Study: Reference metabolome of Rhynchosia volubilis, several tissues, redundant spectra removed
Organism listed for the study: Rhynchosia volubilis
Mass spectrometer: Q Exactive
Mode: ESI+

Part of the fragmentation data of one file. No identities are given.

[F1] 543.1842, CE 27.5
[55.055:1] | [59.061:1] | [70.066:1] | [79.055:1] | [80.029:1] | [82.049:1] | [85.029:2] | [86.097:1] | [91.055:1] | [98.976:1] | [107.086:1] | [137.059:2] | [158.997:1] | [161.058:1] | [175.076:1] | [185.043:2] | [203.056:1] | [275.198:1] | [277.106:1] | [289.053:2] | [295.059:1] | [296.064:1] | [297.065:1] | [307.060:1] | [333.110:1] | [367.244:1] | [458.847:1] | [499.250:2] | [525.131:1] | [543.184:100]

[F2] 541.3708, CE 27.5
[119.086:1] | [145.101:1] | [467.326:1] | [541.372:100]

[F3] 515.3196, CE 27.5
[69.614:1] | [93.071:1] | [203.053:1] | [515.319:100]

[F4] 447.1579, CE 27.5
[56.966:100] | [79.055:12] | [81.071:9] | [119.086:12] | [121.064:9] | [183.033:12] | [203.001:15] | [217.018:10] | [221.012:25] | [263.059:12] | [269.903:7] | [277.038:9] | [285.103:9] | [303.054:12] | [325.075:12] | [327.091:17] | [345.102:24] | [349.072:8] | [363.053:17] | [373.075:21] | [377.030:19] | [377.073:18] | [381.063:10] | [391.085:22] | [392.057:15] | [395.081:17] | [396.088:29] | [405.136:16] | [409.098:14] | [429.137:38]

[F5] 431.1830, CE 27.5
[67.055:1] | [85.029:1] | [97.029:1] | [316.119:1] | [431.183:100]

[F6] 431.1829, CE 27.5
[56.966:1] | [73.029:1] | [81.034:1] | [81.070:1] | [85.029:1] | [91.055:1] | [97.029:1] | [105.070:1] | [269.105:1] | [431.183:100]

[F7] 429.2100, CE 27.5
[69.034:1] | [70.066:2] | [72.081:1] | [73.048:1] | [84.082:1] | [85.029:1] | [86.097:1] | [95.050:1] | [98.976:1] | [105.071:1] | [107.050:1] | [107.086:1] | [116.071:1] | [127.039:1] | [150.078:1] | [164.071:1] | [167.055:1] | [203.053:1] | [249.147:1] | [267.119:1] | [285.044:1] | [411.198:1] | [429.211:100]

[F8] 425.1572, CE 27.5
[70.066:3] | [84.081:1] | [85.029:1] | [86.097:2] | [116.017:1] | [145.102:1] | [147.116:1] | [263.096:1] | [295.061:2] | [342.778:1] | [379.087:1] | [425.157:100]

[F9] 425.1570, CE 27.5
[61.894:1] | [70.066:2] | [74.061:1] | [86.097:1] | [98.976:2] | [104.095:1] | [146.060:2] | [199.107:1] | [228.146:1] | [253.134:1] | [260.754:1] | [263.094:1] | [281.107:2] | [425.157:100]

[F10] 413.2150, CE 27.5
[69.034:1] | [71.050:1] | [79.055:1] | [85.029:1] | [91.055:1] | [93.070:1] | [98.976:1] | [105.070:1] | [107.086:1] | [145.028:1] | [145.101:1] | [158.997:1] | [173.097:1] | [177.007:1] | [177.056:1] | [299.055:1] | [369.155:1] | [389.361:1] | [413.215:100]

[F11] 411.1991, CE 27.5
[56.966:1] | [57.034:1] | [61.063:1] | [69.034:1] | [81.070:1] | [85.029:1] | [86.097:1] | [91.055:1] | [95.086:1] | [98.976:1] | [99.081:1] | [107.086:1] | [109.102:1] | [121.029:1] | [136.076:1] | [158.997:1] | [163.039:1] | [191.082:1] | [234.990:1] | [295.062:1] | [322.047:1] | [329.681:1] | [393.090:1] | [411.199:100]

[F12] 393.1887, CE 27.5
[67.055:1] | [81.071:1] | [85.030:1] | [86.097:1] | [89.060:1] | [91.055:1] | [93.071:1] | [105.071:1] | [107.086:1] | [170.080:1] | [309.039:1] | [349.127:1] | [365.141:1] | [393.189:100]

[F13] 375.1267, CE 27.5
[69.034:2] | [70.066:7] | [72.082:3] | [84.081:2] | [85.029:3] | [86.097:9] | [98.976:2] | [110.072:3] | [120.081:3] | [137.060:4] | [151.073:2] | [157.134:2] | [173.093:2] | [185.042:2] | [213.074:100] | [375.123:14]

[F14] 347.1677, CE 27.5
[55.055:1] | [95.086:1] | [98.976:1] | [121.101:1] | [151.076:1] | [167.034:1] | [185.115:2] | [347.168:100]

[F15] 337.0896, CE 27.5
[70.221:6] | [70.225:4] | [81.787:2] | [98.209:4] | [227.611:3] | [274.494:2] | [281.040:3] | [337.088:100]

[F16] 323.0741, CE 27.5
[56.899:8] | [76.938:9] | [94.050:8] | [323.074:100]

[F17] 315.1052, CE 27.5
[56.966:1] | [70.066:1] | [98.976:1] | [120.082:1] | [138.091:1] | [153.052:1] | [156.102:1] | [185.043:1] | [315.105:100]

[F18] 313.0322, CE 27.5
[132.022:11] | [138.055:14] | [176.011:19] | [313.031:100]

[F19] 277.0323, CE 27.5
[82.998:16] | [101.009:70] | [119.019:52] | [131.019:13] | [143.019:52] | [145.035:19] | [157.035:55] | [161.030:100] | [175.045:33] | [185.030:19] | [199.046:17] | [203.040:19] | [245.051:23] | [277.033:73]

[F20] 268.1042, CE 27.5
[136.062:100] | [268.104:6]

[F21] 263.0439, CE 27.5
[55.055:3] | [56.966:100] | [74.976:18] | [86.976:9] | [98.976:5] | [111.008:2] | [114.971:5] | [115.008:2] | [116.986:2] | [132.981:17] | [134.097:2] | [141.022:4] | [143.038:6] | [150.992:41] | [159.033:3] | [161.049:41] | [169.002:16] | [169.063:3] | [177.044:4] | [179.059:16] | [195.055:2] | [205.039:5] | [219.055:4] | [223.049:4] | [245.046:3] | [263.043:10]

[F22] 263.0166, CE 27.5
[185.068:25] | [185.087:25] | [223.741:26] | [223.904:25] | [237.773:24] | [263.018:100]

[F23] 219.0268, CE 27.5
[90.055:43] | [92.898:30] | [94.066:100] | [94.930:80] | [115.057:33] | [219.026:93]

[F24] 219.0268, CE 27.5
[90.055:43] | [92.898:30] | [94.066:100] | [94.930:80] | [115.057:33] | [219.026:93]

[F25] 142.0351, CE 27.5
[54.085:4] | [56.966:8] | [57.034:7] | [68.051:4] | [68.974:3] | [69.034:5] | [70.999:6] | [81.034:10] | [81.045:8] | [82.998:6] | [86.036:5] | [97.029:4] | [98.976:8] | [100.972:3] | [100.980:3] | [101.009:48] | [102.023:6] | [114.055:3] | [118.011:7] | [118.035:4] | [119.019:100] | [125.071:4] | [137.030:16] | [142.035:22]

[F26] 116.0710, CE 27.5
[70.066:100] | [116.071:9]

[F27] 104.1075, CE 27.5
[58.066:6] | [59.074:1] | [60.082:54] | [69.034:1] | [87.045:3] | [104.108:100]

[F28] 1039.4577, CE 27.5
[98.976:65] | [110.976:19] | [112.991:20] | [116.986:22] | [128.986:20] | [131.002:28] | [143.002:12] | [146.997:9] | [149.012:32] | [158.997:29] | [161.012:9] | [170.997:32] | [173.012:8] | [177.007:28] | [185.012:7] | [189.007:31] | [191.023:9] | [201.007:9] | [203.023:8] | [219.018:19] | [237.028:9] | [261.028:18] | [275.044:9] | [279.039:17] | [293.055:39] | [297.049:7] | [311.065:12] | [317.179:23] | [321.049:100] | [335.189:7] | [339.060:6] | [437.097:25] | [455.108:45] | [539.253:8] | [553.268:12] | [715.321:52]

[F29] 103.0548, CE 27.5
[51.024:4] | [53.040:33] | [55.019:1] | [58.052:1] | [60.021:1] | [60.082:1] | [60.958:1] | [70.063:3] | [77.039:9] | [81.034:3] | [85.029:1] | [88.016:1] | [95.050:30] | [103.055:100]

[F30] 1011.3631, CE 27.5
[131.049:4] | [159.044:5] | [177.054:3] | [185.012:3] | [191.002:9] | [209.012:25] | [221.013:6] | [227.023:14] | [262.987:4] | [271.028:3] | [279.033:3] | [295.027:7] | [297.043:6] | [307.027:12] | [312.031:4] | [313.038:26] | [315.054:5] | [325.038:71] | [326.045:4] | [331.049:15] | [336.054:3] | [339.090:3] | [343.049:24] | [348.054:8] | [363.090:40] | [381.101:100] | [399.112:49] | [404.117:15] | [417.122:11] | [422.128:5] | [517.118:3] | [577.190:12] | [687.227:90] | [688.231:3] | [705.237:34] | [728.253:13]

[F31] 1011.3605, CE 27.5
[147.044:7] | [203.002:6] | [205.018:4] | [209.013:5] | [221.012:11] | [223.028:9] | [239.022:4] | [241.038:5] | [275.059:4] | [283.029:4] | [285.044:4] | [301.038:8] | [309.042:5] | [313.038:9] | [325.039:13] | [327.054:19] | [330.041:3] | [331.049:17] | [343.049:21] | [345.065:35] | [361.066:7] | [363.079:5] | [379.086:14] | [381.102:11] | [397.096:27] | [399.112:21] | [411.112:3] | [415.107:7] | [417.123:4] | [563.101:4] | [631.164:100] | [632.171:4] | [649.175:21] | [672.192:9] | [687.227:48] | [705.239:7]

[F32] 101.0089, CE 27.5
[55.019:5] | [55.055:9] | [56.050:5] | [56.966:8] | [59.050:5] | [59.061:5] | [59.999:3] | [73.029:4] | [79.019:3] | [82.015:6] | [82.998:11] | [83.015:16] | [84.012:5] | [101.009:100]
